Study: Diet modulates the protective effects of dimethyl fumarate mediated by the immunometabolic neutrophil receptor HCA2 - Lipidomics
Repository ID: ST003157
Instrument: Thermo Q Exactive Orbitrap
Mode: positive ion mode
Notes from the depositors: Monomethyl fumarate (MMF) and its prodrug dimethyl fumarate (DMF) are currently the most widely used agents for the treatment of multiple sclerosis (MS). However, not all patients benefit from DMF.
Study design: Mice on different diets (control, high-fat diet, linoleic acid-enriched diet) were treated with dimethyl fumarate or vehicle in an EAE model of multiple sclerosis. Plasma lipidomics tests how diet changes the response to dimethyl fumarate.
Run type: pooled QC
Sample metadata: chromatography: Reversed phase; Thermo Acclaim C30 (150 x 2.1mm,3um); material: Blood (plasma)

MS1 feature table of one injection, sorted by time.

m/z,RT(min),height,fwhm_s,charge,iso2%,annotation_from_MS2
753.614,9.56,2.0e9,18,1,11,
1561.190,9.56,1.7e8,15,1,54,
752.608,9.56,1.2e8,18,-,-,
1506.218,9.56,1.1e8,11,1,42,
1511.174,9.56,4.6e7,15,1,46,
830.565,9.56,2.4e7,33,1,-,
716.522,9.56,1.8e7,18,1,18,C39H75NO8P+
1560.181,9.56,1.6e7,15,-,-,
808.584,9.62,1.9e9,15,1,-,
1592.161,9.62,1.7e8,18,1,59,
1537.190,9.62,1.5e8,15,1,43,
1616.160,9.62,8.1e7,15,1,91,
792.589,9.62,7.1e7,22,1,16,
1695.139,9.62,4.1e7,11,1,67,
1671.140,9.62,4.0e7,14,1,53,
1640.167,9.62,3.7e7,15,1,84,
1774.120,9.62,2.7e7,14,1,56,
627.534,9.69,3.6e8,18,1,11,
904.590,9.69,1.7e8,18,1,16,
746.570,9.69,1.1e8,18,1,12,C41H80NO8P [M+H]+
1569.164,9.69,8.7e7,18,1,-,
887.563,9.69,5.7e7,14,1,16,
818.604,9.69,4.9e7,18,1,15,
1791.146,9.69,2.5e7,14,1,54,
834.599,9.74,4.5e8,18,1,16,C48H84NO8P [M+H]+
766.575,9.74,1.7e8,18,1,-,C44H81NO7P+
748.528,9.74,2.1e7,14,1,-,
742.538,9.74,1.6e7,14,1,-,C41H77NO8P+
1551.154,9.74,1.5e7,14,1,-,
692.559,9.80,1.5e7,18,1,11,C38H79NO7P+
796.585,9.85,2.5e8,17,1,-,C45H83NO8P+
807.637,9.92,7.7e7,17,1,13,
603.535,9.92,5.1e7,14,1,10,
832.582,9.92,2.8e7,41,1,-,C46H84NO8P [M+Na]+
822.600,9.92,2.3e7,17,1,-,C47H85NO8P+
818.566,9.92,2.0e7,17,1,-,C45H82NNaO8P+
880.591,9.92,1.8e7,14,1,17,
663.454,10.03,6.3e8,13,1,11,
1342.929,10.03,2.0e8,13,1,45,
607.391,10.03,1.0e8,13,1,9,
680.480,10.03,9.1e7,13,1,11,
685.436,10.03,6.6e7,13,1,12,
1347.882,10.03,4.5e7,13,1,-,
708.512,10.03,3.6e7,13,1,11,
551.329,10.03,3.3e7,13,1,-,
1370.958,10.03,1.7e7,13,-,-,
766.539,10.03,1.7e7,13,1,-,
495.266,10.03,1.6e7,13,1,-,
1325.902,10.03,1.4e7,13,-,-,
718.575,10.08,1.5e7,34,1,12,PC O-32:1; C40H80NO7P [M+H]+
768.591,10.13,4.3e8,17,1,13,
742.575,10.13,5.6e7,16,1,-,C42H80NO7P [M+H]+
790.572,10.13,4.5e7,16,1,-,
794.569,10.13,3.6e7,17,1,-,
772.586,10.19,4.5e8,17,1,13,C43H82NO8P [M+H]+
794.605,10.19,3.6e8,18,1,13,PC O-38:5; C46H84NO7P [M+H]+
798.599,10.19,4.9e7,20,1,14,
816.587,10.19,2.8e7,17,1,-,
784.585,10.24,1.1e9,17,1,-,
806.567,10.24,8.2e7,14,-,-,
724.528,10.24,2.5e7,14,1,-,
1556.165,10.24,2.3e7,14,1,47,
1578.184,10.24,2.3e7,14,1,59,
1552.169,10.24,1.6e7,18,1,55,
834.601,10.37,2.2e9,19,1,17,C48H85NO8P+
1668.192,10.37,9.3e7,10,1,-,
856.581,10.37,8.2e7,14,1,16,
1618.176,10.37,5.9e7,14,1,63,
860.615,10.37,3.5e7,14,1,24,
1644.193,10.37,3.1e7,14,1,56,
734.570,10.42,7.9e8,18,1,11,
731.606,10.42,1.3e8,14,1,12,C41H84N2O6P+
744.590,10.42,1.1e8,14,1,11,
1568.162,10.42,5.8e7,22,1,-,
756.551,10.42,2.5e7,14,1,-,
820.621,10.42,1.6e7,22,1,-,
629.550,10.42,1.5e7,14,1,-,
834.519,10.42,1.5e7,14,-,-,
1594.177,10.49,8.4e7,14,1,-,
771.608,10.49,2.1e7,14,-,-,
792.588,10.49,1.5e7,14,1,-,
1494.147,10.55,6.8e7,15,1,43,
760.586,10.61,6.4e9,18,1,12,C42H82NO8P [M+H]+
1520.163,10.61,8.4e8,15,1,47,
1542.144,10.61,4.1e7,18,1,75,
2303.728,10.61,2.5e7,15,-,-,
2302.223,10.61,1.5e7,15,2,-,
782.566,10.68,8.2e7,22,1,-,C42H82NNaO8P+
786.600,10.73,1.3e9,17,1,13,C44H85NO8P+
1546.177,10.73,1.8e8,18,1,46,
2328.739,10.73,1.6e7,14,1,-,
1570.178,10.78,2.6e8,17,1,57,
684.204,10.78,2.3e7,10,1,-,
1592.159,10.78,1.4e7,13,1,-,
836.615,10.85,1.1e8,26,1,16,
810.601,10.90,6.2e9,19,1,14,C46H84NO8P [M+H]+
1620.195,10.90,6.7e8,14,1,56,
2453.272,10.90,2.2e7,14,1,-,
2025.488,10.90,1.7e7,14,1,39,
832.581,10.96,9.6e7,20,1,-,C46H84NO8P [M+Na]+
1642.175,10.96,4.4e7,17,1,66,
2452.772,10.96,2.9e7,17,1,46,
820.619,10.96,1.6e7,20,1,-,PC O-40:6; C48H86NO7P [M+H]+
1596.192,11.06,1.9e8,16,1,59,
629.550,11.06,3.7e7,16,1,-,
814.616,11.06,3.2e7,33,-,-,
809.653,11.06,2.4e7,16,-,-,
1618.175,11.06,2.2e7,19,1,-,
1675.170,11.12,2.1e7,10,1,50,
1546.178,11.12,2.1e7,19,1,50,
786.602,11.16,8.0e9,20,1,13,C44H85NO8P+
1572.195,11.16,1.2e9,16,1,50,
2357.788,11.16,2.6e7,12,1,-,
2358.287,11.16,1.6e7,12,2,-,
2371.289,11.16,1.4e7,13,-,-,
2379.772,11.28,1.5e7,16,2,-,
1554.147,11.32,4.9e7,14,1,47,
1594.676,11.32,1.6e7,17,1,-,
768.556,11.39,8.0e7,14,1,12,
1594.176,11.39,5.0e7,24,1,-,
627.534,11.39,2.8e7,14,1,-,
808.582,11.44,1.3e8,30,1,-,
876.570,11.51,1.6e7,17,1,14,
848.616,11.51,1.6e7,17,1,19,C49H86NO8P [M+H]+
718.575,11.62,1.5e7,20,1,-,C40H80NO7P [M+H]+
796.621,11.67,6.5e7,16,1,14,
822.637,11.67,4.4e7,17,1,-,PC O-40:5; C48H88NO7P [M+H]+
824.615,11.67,1.8e7,20,1,14,C47H87NO8P+
836.616,11.71,1.3e9,17,1,17,
858.597,11.71,6.9e7,20,1,17,
744.554,11.71,6.0e7,17,1,12,
862.631,11.71,3.0e7,17,1,-,C50H88NO8P [M+H]+
603.535,11.71,2.7e7,17,1,-,
1622.209,11.71,2.0e7,17,1,-,
744.590,11.71,1.8e7,17,1,-,
812.617,11.78,1.6e9,17,1,15,
774.602,11.78,1.4e8,20,1,11,
1648.224,11.78,7.3e7,14,1,55,
1624.225,11.78,5.2e7,17,1,48,
820.621,11.78,3.2e7,17,1,-,C48H86NO7P [M+H]+
1670.208,11.78,2.4e7,17,1,-,
1598.210,11.78,1.6e7,20,1,49,
776.560,11.84,2.8e7,13,1,15,
1646.206,11.84,2.1e7,20,1,-,
834.598,11.90,8.4e7,35,1,-,C46H86NNaO8P+
720.591,11.95,8.0e7,19,1,11,PC O-32:0; C40H82NO7P [M+H]+
794.607,11.95,3.0e7,23,1,-,C46H84NO7P [M+H]+
746.607,12.05,1.9e8,22,1,12,
824.616,12.09,8.7e7,18,1,15,C47H86NO8P [M+H]+
768.589,12.09,2.7e7,25,1,-,
589.481,12.25,1.6e7,16,1,8,
665.512,12.31,3.6e7,16,1,10,
778.576,12.31,2.2e7,13,1,13,C45H81NO7P+
772.622,12.31,2.1e7,26,-,-,PC O-36:2; C44H86NO7P [M+H]+
800.618,12.42,2.6e8,17,1,13,C45H86NO8P [M+H]+
796.623,12.42,1.3e8,17,1,14,
822.598,12.42,3.9e7,17,1,-,C45H86NNaO8P+
860.614,12.42,2.9e7,20,1,-,
818.603,12.42,2.0e7,17,1,-,
838.631,12.46,2.0e8,17,1,16,
1482.905,12.46,5.8e7,17,1,38,
752.560,12.46,3.5e7,14,1,12,
1499.932,12.46,2.8e7,17,1,42,
1504.886,12.46,1.9e7,17,1,42,
812.617,12.53,7.9e8,16,1,-,C46H87NO8P+
834.598,12.53,1.1e8,23,1,-,C46H86NNaO8P+
758.223,12.58,8.8e7,13,1,58,
605.475,12.58,1.7e7,20,1,8,C35H66O6 [M+Na]+
600.520,12.58,1.5e7,20,-,-,TG 32:0; C35H66O6 [M+NH4]+
785.654,12.68,5.9e7,19,1,13,C45H90N2O6P+
784.584,12.74,4.6e7,13,1,-,C42H84NNaO8P+
1456.889,12.74,3.8e7,17,1,36,
615.496,12.74,3.4e7,13,1,-,
1473.916,12.74,1.6e7,17,1,38,
762.602,12.79,3.2e8,17,1,13,C42H84NO8P [M+H]+
772.622,12.79,5.6e7,14,1,12,
759.639,12.79,4.5e7,14,1,11,C43H87N2O6P [M+H]+
1403.105,12.79,2.0e7,14,1,42,
575.503,12.79,1.8e7,14,1,-,C37H67O4+
810.598,12.85,1.8e8,33,1,-,C44H86NNaO8P+
814.626,12.85,1.3e8,37,1,15,PC 38:2; C46H88NO8P [M+H]+
1550.209,12.85,2.4e7,13,1,48,
788.617,12.91,3.7e9,17,1,13,C44H86NO8P [M+H]+
1576.226,12.91,3.0e8,17,1,51,
1598.207,12.91,7.0e7,23,1,63,
636.556,12.91,2.4e7,14,1,14,
601.519,12.91,2.3e7,14,1,10,
1204.403,12.91,1.6e7,23,2,-,
811.667,12.96,2.7e8,17,1,16,C47H92N2O6P+
1598.709,12.96,1.9e7,17,1,23,
788.558,12.96,1.5e7,17,1,-,
833.650,13.08,2.4e7,19,1,14,C47H91N2O6P [M+Na]+
878.586,13.13,1.9e7,23,1,15,
814.633,13.28,1.9e8,19,1,15,C46H88NO8P [M+H]+
785.655,13.35,5.3e7,19,1,14,C45H90N2O6P+
838.631,13.35,4.4e7,19,1,23,
836.614,13.35,4.3e7,19,1,-,
807.636,13.35,1.6e7,16,1,14,C45H89N2NaO6P+
610.540,13.40,5.3e7,13,1,8,
799.671,13.88,3.8e7,18,1,14,C46H92N2O6P+
